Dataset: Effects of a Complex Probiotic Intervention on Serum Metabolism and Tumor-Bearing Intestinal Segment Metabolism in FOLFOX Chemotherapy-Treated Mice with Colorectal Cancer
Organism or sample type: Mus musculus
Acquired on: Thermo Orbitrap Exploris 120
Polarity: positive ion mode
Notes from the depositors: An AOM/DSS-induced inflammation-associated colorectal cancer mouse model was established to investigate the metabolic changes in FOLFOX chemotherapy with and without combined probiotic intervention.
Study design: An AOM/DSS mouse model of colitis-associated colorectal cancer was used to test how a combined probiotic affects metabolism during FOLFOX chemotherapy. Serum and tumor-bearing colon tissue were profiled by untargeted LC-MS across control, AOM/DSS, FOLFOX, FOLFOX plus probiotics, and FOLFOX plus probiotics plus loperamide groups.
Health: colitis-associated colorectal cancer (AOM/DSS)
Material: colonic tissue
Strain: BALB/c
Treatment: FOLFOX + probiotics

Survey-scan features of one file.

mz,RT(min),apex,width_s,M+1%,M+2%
152.983,1.23,1.4e5,4,-,-
366.081,1.23,1.3e5,9,-,-
158.981,1.23,1.3e5,31,-,-
205.075,1.23,1.2e5,9,-,-
724.012,1.23,1.1e5,8,-,-
115.957,1.23,1.1e5,13,-,-
326.215,1.23,1.0e5,9,-,-
735.107,1.23,9.7e4,9,-,-
154.980,1.23,9.4e4,24,-,-
183.996,1.23,8.0e4,11,-,-
741.985,1.23,7.9e4,7,-,-
341.008,1.23,7.7e4,8,-,-
356.982,1.23,6.8e4,8,-,-
740.086,1.24,2.7e5,5,-,-
738.087,1.24,2.3e5,5,-,-
764.024,1.24,1.7e5,3,88,-
261.088,1.24,1.6e5,5,-,-
762.027,1.24,1.5e5,4,-,-
498.319,1.24,1.4e5,48,-,-
345.002,1.24,1.4e5,10,-,-
736.090,1.24,1.4e5,5,-,-
299.043,1.24,1.4e5,4,-,-
277.061,1.24,1.3e5,4,-,-
207.071,1.24,1.1e5,10,-,-
760.030,1.24,1.1e5,4,-,-
198.010,1.24,1.0e5,18,-,-
235.094,1.24,9.5e4,12,-,-
272.100,1.24,9.2e4,9,-,-
199.970,1.24,9.0e4,5,-,-
249.084,1.24,8.9e4,14,-,-
754.925,1.24,8.5e4,3,-,-
744.088,1.24,7.6e4,8,-,-
174.127,1.24,7.1e4,40,-,-
311.040,1.25,7.0e5,5,-,-
115.063,1.25,3.2e5,4,-,-
231.091,1.25,1.5e5,4,-,-
571.461,1.25,8.7e4,30,-,-
244.079,1.25,8.5e4,18,-,-
747.571,1.25,7.8e4,20,-,-
489.314,1.25,7.4e4,7,-,-
